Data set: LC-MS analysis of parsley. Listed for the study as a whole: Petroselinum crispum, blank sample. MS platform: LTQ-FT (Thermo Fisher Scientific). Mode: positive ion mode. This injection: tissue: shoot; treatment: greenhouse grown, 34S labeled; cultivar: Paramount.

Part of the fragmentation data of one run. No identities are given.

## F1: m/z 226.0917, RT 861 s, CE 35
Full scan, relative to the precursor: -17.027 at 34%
[130.0583,0.03]; [166.1097,0.02]; [180.1030,0.07]; [182.1841,0.02];
[190.8835,0.24]; [198.2106,0.02]; [207.9641,1.00]; [208.8386,0.28]

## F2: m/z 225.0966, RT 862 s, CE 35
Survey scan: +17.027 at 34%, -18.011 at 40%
[105.1021,0.15]; [108.9210,0.07]; [146.9770,0.14]; [149.1813,0.06];
[165.0730,0.28]; [167.0079,0.07]; [179.1375,0.25]; [181.0528,0.08];
[183.0403,0.10]; [188.9665,0.18]; [194.9011,0.06]; [206.9905,1.00];
[208.0886,0.23]; [208.9931,0.07]

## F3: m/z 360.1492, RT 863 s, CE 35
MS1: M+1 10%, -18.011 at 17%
[199.0428,0.23]; [245.0477,0.07]; [248.0549,0.11]; [251.0021,0.08];
[269.0730,0.94]; [271.2583,0.13]; [274.1462,0.07]; [286.7677,0.18];
[315.1014,0.51]; [317.2110,0.20]; [321.1257,0.07]; [325.3026,0.16];
[343.0891,1.00]; [344.0194,0.52]

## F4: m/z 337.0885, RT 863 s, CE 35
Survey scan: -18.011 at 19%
[128.0616,0.18]; [130.0542,0.32]; [174.0048,1.00]; [175.0933,0.78];
[221.0213,0.11]; [247.0290,0.10]; [265.1970,0.10]; [274.1240,0.10];
[276.9067,0.17]; [301.1907,0.31]; [309.3313,0.24]; [318.2674,0.23];
[319.1430,0.96]; [320.0259,0.43]

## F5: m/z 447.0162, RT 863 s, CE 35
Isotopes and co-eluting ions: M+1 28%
[151.9837,0.56]; [152.9272,0.08]; [249.1687,0.15]; [285.1663,0.14];
[292.9369,0.11]; [312.9952,0.20]; [314.1665,0.19]; [318.1470,0.11];
[326.9214,0.09]; [354.8568,0.28]; [411.0551,0.11]; [428.1384,0.31];
[429.1067,1.00]; [437.8788,0.22]

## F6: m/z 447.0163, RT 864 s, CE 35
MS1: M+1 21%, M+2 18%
[151.9974,0.38]; [152.9781,0.12]; [243.0811,0.08]; [249.9704,0.06];
[274.9784,0.07]; [313.2894,0.16]; [314.2139,0.12]; [345.2113,0.14];
[349.0001,0.10]; [355.0886,0.27]; [394.0046,0.06]; [410.9089,0.07];
[429.0510,1.00]; [438.1045,0.08]

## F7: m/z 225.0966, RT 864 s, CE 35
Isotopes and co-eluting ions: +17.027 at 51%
[104.9852,0.14]; [123.0636,0.07]; [126.9500,0.09]; [146.9783,0.18];
[169.0802,0.06]; [179.0774,0.14]; [182.9624,0.06]; [183.9068,0.08];
[188.9939,0.12]; [189.8672,0.17]; [197.1454,0.11]; [206.9869,1.00];
[207.9685,0.19]; [209.1067,0.16]

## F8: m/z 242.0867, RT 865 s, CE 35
[83.9221,0.20]; [84.9747,0.03]; [97.9020,0.02]; [128.0661,0.27];
[129.0447,0.05]; [144.0281,0.17]; [145.1546,0.03]; [168.1645,0.05];
[196.0430,1.00]; [197.0503,0.18]; [213.1936,0.03]; [224.0398,0.06]

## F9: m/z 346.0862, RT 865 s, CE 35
[227.1847,0.04]; [271.0266,0.43]; [282.0344,0.03]; [300.1169,0.03];
[327.3655,0.13]; [328.0714,1.00]

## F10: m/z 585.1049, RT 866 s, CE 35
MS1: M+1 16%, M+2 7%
[304.0453,0.19]; [312.6971,0.23]; [342.1362,0.11]; [342.9218,0.16];
[359.0217,0.22]; [386.3308,0.22]; [391.7641,0.13]; [405.8367,0.18];
[410.1798,0.15]; [414.6503,0.42]; [420.1005,0.19]; [441.0168,0.12];
[454.2870,0.26]; [568.0126,1.00]

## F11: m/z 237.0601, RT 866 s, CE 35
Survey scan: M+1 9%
[96.9966,0.24]; [108.8825,0.31]; [123.9528,0.05]; [129.9205,0.08];
[147.8877,0.07]; [150.1248,0.15]; [163.9657,0.15]; [166.1902,0.08];
[177.9708,0.13]; [192.0484,1.00]; [193.8927,0.10]; [210.0689,0.14];
[220.0806,0.45]; [220.9175,0.11]

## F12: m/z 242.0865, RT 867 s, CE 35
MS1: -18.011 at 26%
[84.0183,0.24]; [84.9967,0.03]; [98.0413,0.04]; [126.0920,0.02];
[127.9769,0.27]; [129.0713,0.03]; [143.9826,0.15]; [145.0187,0.03];
[158.0392,0.03]; [168.0459,0.04]; [196.0898,1.00]; [197.1290,0.20];
[213.1734,0.04]; [224.1445,0.04]

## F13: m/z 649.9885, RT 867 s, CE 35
[367.1049,0.58]; [445.0903,0.37]; [518.2639,0.60]; [557.3563,0.70];
[613.0465,0.50]; [613.9266,0.33]; [631.8790,1.00]

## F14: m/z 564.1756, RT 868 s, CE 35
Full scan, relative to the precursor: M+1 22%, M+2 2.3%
[246.0320,0.27]; [254.9652,0.25]; [361.1404,1.00]; [372.9999,0.36];
[383.4355,0.41]; [385.0254,0.84]; [402.2390,0.46]; [403.2297,0.40];
[429.6537,0.20]; [431.0076,0.40]; [466.9835,0.64]; [473.2736,0.34];
[546.1680,0.20]; [546.9555,0.39]

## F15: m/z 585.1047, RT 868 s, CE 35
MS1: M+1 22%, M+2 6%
[262.1960,0.16]; [303.1043,0.32]; [313.0490,0.62]; [345.0549,0.32];
[382.0323,0.94]; [405.9481,0.16]; [410.4120,0.34]; [452.0952,0.21];
[464.7778,0.20]; [494.2709,1.00]; [532.8647,0.34]; [567.3795,0.78];
[568.3922,0.50]

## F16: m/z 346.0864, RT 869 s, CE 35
[227.0880,0.05]; [271.0512,0.42]; [282.2020,0.02]; [300.0974,0.03];
[327.3623,0.10]; [328.1328,1.00]

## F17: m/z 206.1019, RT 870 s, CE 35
[84.0053,0.07]; [101.9716,0.02]; [145.9539,0.05]; [160.0920,0.19];
[169.9760,0.30]; [177.8110,0.03]; [183.1013,0.02]; [187.9619,1.00];
[189.1334,0.03]; [197.1491,0.06]

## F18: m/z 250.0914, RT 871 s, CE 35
[117.8737,0.07]; [135.9774,0.14]; [154.1538,0.24]; [179.9145,0.04];
[186.8137,0.07]; [190.0813,0.20]; [194.2142,0.03]; [203.0534,0.05];
[204.0786,0.35]; [206.1264,0.21]; [221.9966,0.49]; [231.9858,1.00];
[233.1369,0.12]; [234.8633,0.09]

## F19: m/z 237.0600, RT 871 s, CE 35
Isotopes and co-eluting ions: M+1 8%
[96.8930,0.17]; [142.0081,0.08]; [149.9702,0.20]; [163.9839,0.17];
[165.9664,0.23]; [166.9715,0.13]; [191.9769,1.00]; [194.0939,0.20];
[202.0340,0.20]; [210.1991,0.21]; [219.1530,0.11]; [220.1424,0.64];
[221.0642,0.11]; [228.8502,0.10]

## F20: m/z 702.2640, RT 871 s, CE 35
[497.7206,0.26]; [539.9702,0.33]; [573.2302,0.92]; [580.1479,1.00]

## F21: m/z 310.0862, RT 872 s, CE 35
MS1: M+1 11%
[105.9548,0.02]; [146.0045,0.03]; [163.9615,0.27]; [180.9681,1.00];
[235.1016,0.15]; [292.0981,0.07]

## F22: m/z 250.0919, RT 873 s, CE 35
[153.0604,0.12]; [154.0182,0.33]; [162.0727,0.16]; [168.9465,0.17];
[185.8858,0.35]; [191.0395,0.18]; [204.1182,0.71]; [206.0078,0.14];
[214.0248,0.20]; [222.1479,0.20]; [222.7891,0.23]; [228.0303,0.20];
[232.1152,1.00]; [233.0980,0.14]

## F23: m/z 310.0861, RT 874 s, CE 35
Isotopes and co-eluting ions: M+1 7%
[106.0141,0.02]; [145.9736,0.02]; [163.9366,0.22]; [180.9466,1.00];
[234.9865,0.16]; [292.1478,0.06]

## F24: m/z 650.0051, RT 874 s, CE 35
[323.3880,0.82]; [399.0114,0.26]; [423.0355,0.65]; [437.3879,1.00];
[446.2648,0.85]; [456.3617,0.44]; [457.3098,0.23]; [458.2502,0.96];
[560.4702,0.38]; [587.0831,0.64]; [613.9825,0.26]

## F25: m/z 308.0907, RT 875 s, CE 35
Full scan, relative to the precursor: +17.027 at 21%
[143.9647,0.03]; [161.9746,0.26]; [178.9582,1.00]; [233.1149,0.16];
[290.0758,0.09]

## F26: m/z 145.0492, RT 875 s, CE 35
[98.9696,0.25]; [126.8899,1.00]

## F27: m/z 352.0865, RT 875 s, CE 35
[140.1088,0.14]; [147.9343,1.00]; [189.2269,0.14]; [197.1291,0.19];
[265.0575,0.24]; [268.0095,0.20]; [276.1212,0.15]; [280.0389,0.17];
[290.3545,0.16]; [305.1676,0.20]; [306.1435,0.14]; [320.0457,0.19];
[333.0552,0.12]; [334.1698,0.80]

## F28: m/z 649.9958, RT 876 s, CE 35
[353.8269,0.43]; [391.0018,0.51]; [409.1823,0.56]; [427.9615,0.43];
[446.0204,0.69]; [467.2225,0.21]; [518.4468,1.00]; [520.2548,0.41];
[586.9428,0.38]; [631.2369,0.58]; [631.9962,0.73]

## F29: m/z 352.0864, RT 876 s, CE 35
[147.8151,1.00]; [156.1917,0.31]; [170.9445,0.20]; [174.0069,0.68];
[190.1680,0.35]; [196.0897,0.18]; [204.9897,0.18]; [236.9365,0.24];
[256.1953,0.27]; [290.0456,0.40]; [306.0226,0.72]; [325.1456,0.17];
[334.2354,0.68]; [335.1520,0.36]

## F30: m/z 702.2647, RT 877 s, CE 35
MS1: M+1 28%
[359.8872,0.15]; [395.4033,0.23]; [450.0020,0.22]; [491.3505,0.13];
[539.8414,0.13]; [562.0557,0.49]; [567.8077,0.12]; [569.7077,0.47];
[580.0307,1.00]; [601.7337,0.17]; [611.3647,0.10]; [655.6246,0.14];
[658.0714,0.14]; [683.6236,0.13]

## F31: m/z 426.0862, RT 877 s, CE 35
[246.2407,0.35]; [278.9928,0.39]; [297.1573,0.34]; [301.6944,0.20];
[330.0472,0.23]; [333.9664,0.19]; [334.7072,0.30]; [336.0046,0.24];
[346.3669,0.28]; [381.8143,0.19]; [388.3714,0.47]; [394.2498,0.22];
[408.0349,1.00]; [409.3654,0.20]

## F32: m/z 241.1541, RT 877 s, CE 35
[83.9155,0.23]; [98.0402,0.04]; [126.0758,0.03]; [127.9660,0.30];
[144.0035,0.16]; [158.0387,0.03]; [168.1415,0.04]; [196.0175,1.00];
[213.2001,0.06]

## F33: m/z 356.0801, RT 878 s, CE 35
[135.0209,0.05]; [152.1268,0.38]; [159.9365,0.10]; [176.0446,0.08];
[177.1239,0.16]; [194.0835,1.00]; [246.8504,0.04]; [267.9951,0.05];
[310.1544,0.04]; [314.1922,0.21]; [320.1184,0.07]; [331.9178,0.04];
[338.1836,0.33]; [339.1861,0.09]

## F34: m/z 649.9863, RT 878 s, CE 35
[438.0088,0.18]; [586.8887,0.79]; [614.7850,0.10]; [631.2875,0.18];
[632.3871,1.00]

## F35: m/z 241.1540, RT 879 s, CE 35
[83.9392,0.25]; [98.0782,0.04]; [127.9932,0.32]; [144.0558,0.15];
[168.0316,0.04]; [195.1716,0.03]; [196.0363,1.00]; [213.1912,0.05];
[223.1059,0.05]

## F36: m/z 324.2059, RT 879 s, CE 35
[212.1176,0.04]; [268.1650,1.00]

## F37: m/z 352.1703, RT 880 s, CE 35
[129.9982,0.27]; [146.8852,0.48]; [148.0102,0.54]; [154.0317,0.16];
[189.9749,0.44]; [223.2202,0.28]; [237.0941,0.16]; [252.9564,0.17];
[255.9818,0.24]; [261.9582,0.54]; [310.2692,0.21]; [311.0666,0.35];
[334.0249,1.00]; [335.2269,0.77]

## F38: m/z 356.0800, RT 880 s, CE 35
[117.8624,0.13]; [152.0049,0.71]; [177.1458,0.04]; [193.9257,1.00];
[224.1279,0.05]; [227.0577,0.03]; [235.1237,0.06]; [266.2147,0.05];
[281.2752,0.04]; [296.0061,0.05]; [310.1192,0.08]; [314.2852,0.05];
[338.2317,0.73]; [341.3570,0.03]

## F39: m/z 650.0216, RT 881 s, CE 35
[485.6546,0.60]; [502.1394,0.94]; [521.4385,0.69]; [603.5713,1.00];
[612.8856,0.45]; [632.1920,0.28]

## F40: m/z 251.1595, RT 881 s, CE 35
[116.9480,0.15]; [122.0287,1.00]; [123.0898,0.11]; [128.9962,0.10];
[130.0534,0.23]; [175.1026,0.25]; [180.9089,0.11]; [187.0953,0.16];
[195.0395,0.31]; [205.0421,0.76]; [207.1632,0.24]; [221.1214,0.10];
[223.0470,0.44]; [233.0666,0.71]

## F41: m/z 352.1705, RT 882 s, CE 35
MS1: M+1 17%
[127.0347,0.22]; [179.1013,0.17]; [202.1208,0.14]; [223.1400,0.20];
[235.7657,0.16]; [251.2125,0.25]; [272.1298,0.15]; [290.1315,0.13];
[301.9977,0.13]; [308.1447,0.19]; [309.1886,0.32]; [329.3597,0.14];
[334.2059,1.00]; [338.2170,0.21]

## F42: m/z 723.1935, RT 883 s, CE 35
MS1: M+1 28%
[303.0575,0.16]; [321.1207,0.27]; [323.2708,0.16]; [380.8468,0.24];
[499.0972,0.33]; [519.0690,1.00]; [541.3952,0.62]; [600.4081,0.47];
[617.5594,0.17]; [625.3284,0.24]; [652.0401,0.15]

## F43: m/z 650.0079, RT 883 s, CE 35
[368.0850,0.61]; [416.0212,1.00]; [587.0533,0.55]; [587.9561,0.45];
[631.4340,0.62]

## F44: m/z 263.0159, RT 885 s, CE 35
[133.9789,0.04]; [145.9796,0.03]; [146.9239,0.06]; [184.9042,0.04];
[190.9507,0.04]; [203.0601,0.08]; [206.1781,0.08]; [207.1681,0.06];
[216.9983,0.39]; [219.0548,0.08]; [227.9940,0.36]; [235.1866,0.07];
[244.9299,1.00]; [246.0940,0.38]

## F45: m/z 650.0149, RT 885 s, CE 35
[201.0013,0.34]; [266.0182,1.00]; [303.1055,0.45]; [475.2402,0.46];
[515.5367,0.79]; [516.1971,0.48]; [530.4525,0.37]; [614.9785,0.62]

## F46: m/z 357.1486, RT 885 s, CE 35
[151.8621,0.20]; [153.1728,0.21]; [159.8995,0.15]; [160.9353,0.27];
[194.0663,0.29]; [205.9360,0.70]; [209.2302,0.45]; [213.1976,0.26];
[267.2391,0.22]; [295.1375,0.20]; [311.1352,0.55]; [314.3925,0.56];
[338.4141,1.00]; [339.2449,0.94]

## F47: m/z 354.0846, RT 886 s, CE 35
[149.8430,0.32]; [181.0134,0.36]; [192.0010,0.22]; [225.0247,0.19];
[258.2962,0.18]; [264.1591,0.17]; [272.9673,0.95]; [293.0751,0.16];
[313.2461,0.29]; [318.1178,0.19]; [324.1059,0.18]; [326.3270,0.78];
[331.2876,0.35]; [336.0499,1.00]

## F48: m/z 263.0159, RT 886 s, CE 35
[134.0116,0.05]; [147.1656,0.05]; [188.9251,0.03]; [202.1651,0.04];
[203.2491,0.03]; [209.1803,0.02]; [216.9451,0.18]; [217.9839,0.03];
[219.0206,0.11]; [221.0813,0.04]; [226.7495,0.12]; [228.0402,0.33];
[244.9678,1.00]; [246.0450,0.39]

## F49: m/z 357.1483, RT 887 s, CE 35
[177.1251,0.38]; [193.9476,0.19]; [206.0354,0.46]; [216.2390,0.20];
[229.2256,1.00]; [269.2956,0.37]; [273.1889,0.32]; [284.2975,0.30];
[295.1108,0.31]; [297.2527,0.38]; [313.3329,0.51]; [329.0830,0.28];
[338.6621,0.86]; [339.2624,0.92]

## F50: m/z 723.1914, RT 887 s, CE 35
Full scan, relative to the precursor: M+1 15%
[325.0139,1.00]; [519.2650,0.28]; [560.8400,0.86]; [589.0767,0.48];
[591.2962,0.44]; [622.7950,0.63]

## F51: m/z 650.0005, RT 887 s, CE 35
[470.2295,0.26]; [503.2139,0.24]; [516.1577,0.98]; [519.9487,0.34];
[550.4312,0.22]; [595.5430,0.32]; [603.3276,0.22]; [612.9822,1.00];
[631.5235,0.62]; [632.4400,0.52]

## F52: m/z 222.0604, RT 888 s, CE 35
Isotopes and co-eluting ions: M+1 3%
[112.9594,0.09]; [169.0570,0.09]; [186.7805,1.00]; [203.9717,0.11];
[204.8586,0.15]

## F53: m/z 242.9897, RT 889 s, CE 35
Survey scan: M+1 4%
[83.9748,0.20]; [85.0768,0.11]; [127.9806,0.15]; [129.1314,0.25];
[131.9643,0.16]; [143.9730,0.12]; [144.9924,0.17]; [188.8555,0.09];
[196.0634,0.57]; [197.0755,1.00]; [198.1078,0.12]; [206.7639,0.11];
[223.9525,0.96]; [225.0849,0.74]

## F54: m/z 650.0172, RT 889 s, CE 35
[309.8141,0.33]; [446.0557,0.30]; [468.1141,0.67]; [487.4039,0.98];
[503.0727,1.00]; [520.0016,0.80]

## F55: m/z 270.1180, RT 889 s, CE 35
[224.1849,0.04]; [240.0024,0.04]; [252.0704,1.00]

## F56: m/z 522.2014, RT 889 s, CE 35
[238.7350,0.14]; [245.2012,0.14]; [245.9529,0.12]; [281.1152,0.11];
[318.0546,0.17]; [324.2349,0.17]; [324.9902,1.00]; [341.2307,0.09];
[342.2570,0.20]; [342.9705,0.44]; [482.3679,0.13]; [486.3552,0.32];
[503.4261,0.13]; [504.6041,0.90]

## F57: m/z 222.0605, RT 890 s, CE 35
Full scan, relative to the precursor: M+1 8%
[112.9652,0.91]; [122.9097,0.04]; [129.9433,0.03]; [142.9582,0.08];
[152.0747,0.06]; [169.0326,0.83]; [183.9217,0.02]; [203.9376,1.00]

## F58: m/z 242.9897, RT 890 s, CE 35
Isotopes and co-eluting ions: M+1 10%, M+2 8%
[83.9095,0.17]; [84.9097,0.16]; [127.9680,0.22]; [129.0738,0.17];
[132.0109,0.14]; [145.0748,0.10]; [196.2219,0.61]; [197.0791,1.00];
[198.0228,0.07]; [206.9293,0.07]; [214.2150,0.08]; [215.0856,0.08];
[224.0911,0.75]; [225.1032,0.54]

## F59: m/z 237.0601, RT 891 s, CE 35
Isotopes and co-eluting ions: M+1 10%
[151.1181,0.08]; [166.0947,1.00]; [167.0954,0.19]; [177.0104,0.05];
[179.1443,0.05]; [180.1716,0.16]; [182.9126,0.02]; [190.9294,0.13];
[192.0000,0.04]; [193.1780,0.04]; [205.0681,0.02]; [209.1240,0.07];
[219.1162,0.19]; [221.2128,0.03]

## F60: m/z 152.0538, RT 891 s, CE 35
[105.9361,0.32]; [134.9141,1.00]

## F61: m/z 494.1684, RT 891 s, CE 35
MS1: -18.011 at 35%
[151.9757,1.00]; [216.9424,0.03]; [243.2590,0.03]; [296.7330,0.11];
[314.1298,0.03]; [315.0798,0.05]; [399.1937,0.05]; [405.0914,0.03];
[432.2265,0.05]; [449.2325,0.05]; [450.0636,0.04]; [476.2240,0.19];
[477.0642,0.03]; [485.3415,0.06]

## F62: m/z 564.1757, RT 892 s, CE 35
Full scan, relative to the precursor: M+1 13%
[189.0106,0.05]; [197.1025,0.04]; [359.0849,0.21]; [360.0381,0.06];
[371.2920,0.06]; [376.2620,0.21]; [377.0605,0.19]; [381.1384,0.09];
[387.2011,0.06]; [388.1970,0.08]; [394.7388,0.26]; [401.2288,0.13];
[412.9404,1.00]; [545.9609,0.07]

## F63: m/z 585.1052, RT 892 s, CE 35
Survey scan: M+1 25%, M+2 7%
[381.0327,1.00]; [385.2007,0.10]; [393.0995,0.10]; [404.9682,0.21];
[409.0581,0.18]; [411.0046,0.12]; [422.2292,0.17]; [423.1743,0.32];
[434.9516,0.09]; [439.2516,0.10]; [451.3867,0.15]; [493.0739,0.21];
[548.8309,0.08]; [567.1143,0.31]

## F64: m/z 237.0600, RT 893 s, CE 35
[151.0424,0.06]; [159.0544,0.03]; [166.0372,1.00]; [167.0802,0.26];
[177.1774,0.06]; [179.1412,0.11]; [180.1090,0.14]; [190.9958,0.10];
[192.1501,0.06]; [200.9866,0.07]; [207.0079,0.04]; [219.0399,0.27];
[221.0986,0.06]; [228.0160,0.03]

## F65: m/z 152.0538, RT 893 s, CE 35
[105.9550,0.36]; [134.9173,1.00]

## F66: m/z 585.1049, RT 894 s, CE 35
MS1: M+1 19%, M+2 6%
[297.3141,0.11]; [302.9304,0.33]; [331.1593,0.10]; [381.1474,1.00];
[393.1204,0.27]; [397.1771,0.12]; [405.0016,0.59]; [422.1097,0.13];
[422.9837,0.25]; [451.1766,0.42]; [493.0912,0.70]; [505.0132,0.14];
[523.1323,0.41]; [566.9919,0.44]

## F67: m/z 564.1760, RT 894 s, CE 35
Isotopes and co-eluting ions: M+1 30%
[207.0812,0.06]; [331.3431,0.06]; [358.9474,0.08]; [359.8189,0.08];
[371.1451,0.05]; [376.6755,0.07]; [378.9935,0.08]; [381.2203,0.09];
[394.3744,0.11]; [395.0278,0.12]; [401.1029,0.06]; [413.0428,1.00];
[414.1006,0.05]; [528.1943,0.09]

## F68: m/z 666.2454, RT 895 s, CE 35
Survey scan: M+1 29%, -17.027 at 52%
[366.8652,0.09]; [386.0636,0.03]; [462.5415,0.05]; [496.2315,0.14];
[498.1764,0.05]; [524.3081,0.04]; [531.3243,0.03]; [532.9459,0.03];
[543.9555,0.05]; [605.8115,0.05]; [630.3391,0.05]; [647.4445,0.06];
[648.7056,1.00]; [649.4707,0.10]

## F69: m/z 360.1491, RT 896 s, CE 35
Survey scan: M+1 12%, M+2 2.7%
[210.9325,0.10]; [228.9963,0.17]; [260.9289,0.13]; [269.1113,0.37];
[270.9464,0.21]; [273.2660,0.25]; [296.0973,0.08]; [310.3485,0.08];
[314.9715,0.21]; [324.7788,0.34]; [325.9318,0.30]; [333.2487,0.10];
[342.8932,1.00]; [343.9224,0.31]

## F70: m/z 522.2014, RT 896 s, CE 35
[152.0752,0.14]; [284.6958,0.12]; [318.9148,0.14]; [324.9332,1.00];
[339.0294,0.15]; [340.3848,0.21]; [342.2743,0.46]; [343.1091,0.39];
[360.2725,0.34]; [416.9603,0.14]; [478.0665,0.11]; [486.7614,0.30];
[503.9746,0.52]; [505.0417,0.46]

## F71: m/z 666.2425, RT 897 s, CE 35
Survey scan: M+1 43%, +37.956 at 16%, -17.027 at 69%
[229.9233,0.03]; [366.0709,0.03]; [459.1929,0.06]; [472.5441,0.06];
[503.9885,0.03]; [516.6719,0.09]; [524.3027,0.04]; [525.9250,0.04];
[533.4954,0.06]; [543.7634,0.07]; [630.3987,0.13]; [646.9882,0.03];
[647.9764,0.22]; [649.0160,1.00]

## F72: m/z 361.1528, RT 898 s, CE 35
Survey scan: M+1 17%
[127.0486,0.06]; [186.0539,0.06]; [198.9576,0.16]; [210.8578,0.09];
[231.9863,0.06]; [255.0245,0.08]; [268.9895,0.30]; [299.0711,0.05];
[314.9265,0.56]; [317.1643,0.29]; [325.8311,0.21]; [329.1509,0.06];
[343.0111,1.00]; [343.9453,0.19]

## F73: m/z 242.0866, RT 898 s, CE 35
[83.8881,0.21]; [85.0290,0.04]; [98.0403,0.04]; [126.0068,0.02];
[128.0169,0.35]; [129.0016,0.04]; [144.0734,0.18]; [145.0878,0.03];
[158.0856,0.02]; [168.0991,0.05]; [196.0569,1.00]; [197.0381,0.18];
[213.1174,0.06]; [223.9212,0.06]

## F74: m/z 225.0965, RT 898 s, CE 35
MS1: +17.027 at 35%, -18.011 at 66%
[83.0497,0.06]; [105.0141,0.34]; [120.9758,0.05]; [147.0053,0.13];
[152.9863,0.07]; [165.0551,0.06]; [178.9346,0.25]; [184.0410,0.11];
[188.8334,0.21]; [190.0065,0.08]; [197.0516,0.10]; [207.0092,1.00];
[208.0034,0.15]; [208.9620,0.23]

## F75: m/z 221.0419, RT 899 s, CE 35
[105.0249,0.42]; [122.0293,0.32]; [122.9966,1.00]; [135.0255,0.10];
[148.9219,0.06]; [154.0252,0.14]; [161.0615,0.10]; [177.0950,0.09];
[184.1174,0.06]; [188.9389,0.22]; [193.0415,0.16]; [203.1772,0.45];
[204.1051,0.11]; [207.0107,0.07]

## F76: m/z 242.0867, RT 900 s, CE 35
[83.9469,0.24]; [84.9399,0.02]; [97.9360,0.03]; [125.9849,0.02];
[128.0503,0.32]; [129.0340,0.04]; [144.0289,0.16]; [158.0147,0.02];
[167.9989,0.05]; [195.9999,1.00]; [197.1122,0.21]; [213.2055,0.03];
[224.0052,0.05]

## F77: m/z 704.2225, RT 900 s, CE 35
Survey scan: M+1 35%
[218.9256,0.44]; [287.2530,0.15]; [329.1843,0.23]; [337.1812,0.07];
[346.9814,0.24]; [364.3675,0.14]; [365.0291,1.00]; [406.4333,0.06];
[450.9454,0.07]; [513.1243,0.06]; [520.9623,0.44]; [533.0203,0.07];
[542.0621,0.07]; [569.8442,0.08]

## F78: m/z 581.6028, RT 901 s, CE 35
[297.0316,0.14]; [356.7306,0.26]; [376.9099,0.23]; [389.0984,0.28];
[399.0436,1.00]; [401.1235,0.36]; [405.1666,0.29]; [406.8716,0.12];
[419.0870,0.67]; [428.6718,0.12]; [481.1331,0.13]; [483.2224,0.33];
[563.1591,0.86]; [571.3317,0.34]

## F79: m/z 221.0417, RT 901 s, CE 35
[104.9478,0.47]; [121.9967,0.90]; [123.0848,1.00]; [154.0591,0.37];
[161.0587,0.15]; [174.1054,0.07]; [175.0034,0.25]; [176.9789,0.09];
[179.0629,0.13]; [188.9661,0.38]; [193.1136,0.20]; [202.1099,0.16];
[203.1851,0.64]; [204.0681,0.15]

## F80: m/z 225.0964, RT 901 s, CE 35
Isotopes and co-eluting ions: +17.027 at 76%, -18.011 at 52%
[104.9388,0.24]; [136.8854,0.08]; [147.1299,0.16]; [163.0738,0.10];
[165.2029,0.09]; [179.0063,0.32]; [183.8535,0.15]; [188.9893,0.15];
[189.8049,0.10]; [194.1919,0.07]; [197.0246,0.07]; [207.0027,1.00];
[208.1151,0.20]; [209.0730,0.42]

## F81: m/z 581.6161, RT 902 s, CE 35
[190.9678,0.13]; [358.9320,0.16]; [389.0682,0.15]; [398.9866,0.32];
[401.0908,0.15]; [402.0880,0.15]; [407.0570,0.21]; [418.9293,1.00];
[428.9091,0.20]; [446.7768,0.31]; [447.4067,0.13]; [449.3289,0.22];
[451.8909,0.23]; [562.7878,0.32]

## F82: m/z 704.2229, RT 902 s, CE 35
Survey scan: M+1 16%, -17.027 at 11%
[219.0633,0.26]; [287.1460,0.19]; [328.8185,0.21]; [347.0588,0.20];
[362.0320,0.07]; [364.9269,1.00]; [450.7847,0.18]; [503.0609,0.06];
[521.0543,0.20]; [538.6230,0.10]; [570.1019,0.06]; [650.7865,0.09];
[668.4012,0.10]; [685.9611,0.09]

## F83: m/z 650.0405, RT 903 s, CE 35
[467.9519,0.37]; [537.7350,0.64]; [564.1761,0.59]; [599.2429,1.00];
[631.3912,0.48]

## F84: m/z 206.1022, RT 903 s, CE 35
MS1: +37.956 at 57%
[160.1197,0.15]; [170.0159,0.18]; [177.8400,0.03]; [182.9909,0.04];
[184.0441,0.03]; [188.0077,1.00]; [189.0452,0.03]; [196.9124,0.06]

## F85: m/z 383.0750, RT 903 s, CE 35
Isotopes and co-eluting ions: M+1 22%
[203.1129,0.19]; [219.9806,0.10]; [220.9954,0.24]; [235.1917,0.07];
[237.1070,0.11]; [253.0237,0.30]; [253.9550,0.11]; [295.1121,0.07];
[302.0876,0.10]; [311.1034,0.13]; [320.8963,0.28]; [329.1904,0.07];
[346.8607,0.09]; [365.0600,1.00]

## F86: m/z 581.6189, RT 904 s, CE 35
[328.8949,0.39]; [396.6635,0.32]; [399.1400,0.65]; [399.8707,0.38];
[400.9256,0.23]; [404.0445,0.23]; [404.9639,0.25]; [406.9476,0.64];
[419.0341,1.00]; [446.7211,0.28]; [538.3080,0.34]; [539.0863,0.25];
[563.1218,0.24]; [564.1367,0.60]

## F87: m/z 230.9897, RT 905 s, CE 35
[70.0045,0.19]; [70.9439,0.12]; [111.0035,0.31]; [124.9803,0.19];
[142.0066,0.51]; [142.9638,1.00]; [159.0733,0.75]; [168.9967,0.17];
[171.0069,0.28]; [185.0110,0.47]; [203.1060,0.11]; [212.0234,0.35];
[212.9983,0.80]; [214.0587,0.49]

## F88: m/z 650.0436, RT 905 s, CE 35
[221.0120,0.34]; [309.3389,1.00]; [427.0797,0.48]; [440.0494,0.38];
[475.1551,0.61]; [530.1204,0.48]; [588.0316,0.69]; [631.3495,0.83]

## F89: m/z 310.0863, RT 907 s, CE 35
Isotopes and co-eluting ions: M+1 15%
[145.9836,0.03]; [163.9981,0.26]; [180.9382,1.00]; [235.0827,0.16];
[292.1233,0.07]

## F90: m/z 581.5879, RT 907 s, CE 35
[277.0258,0.17]; [397.1651,0.35]; [397.9666,0.16]; [399.2023,0.72];
[401.0319,1.00]; [405.0119,0.17]; [407.2504,0.20]; [418.9683,0.40];
[447.0262,0.32]; [450.2488,0.21]; [451.9860,0.25]; [519.1454,0.27];
[537.4086,0.16]; [563.3278,0.14]

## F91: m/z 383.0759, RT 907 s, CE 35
[200.9752,0.10]; [203.0016,0.19]; [218.8994,0.09]; [221.0389,0.31];
[237.1289,0.10]; [248.9631,0.06]; [253.0665,0.21]; [254.0490,0.14];
[277.0199,0.12]; [321.1910,0.22]; [329.1310,0.08]; [336.8670,0.07];
[347.1635,0.16]; [365.0459,1.00]
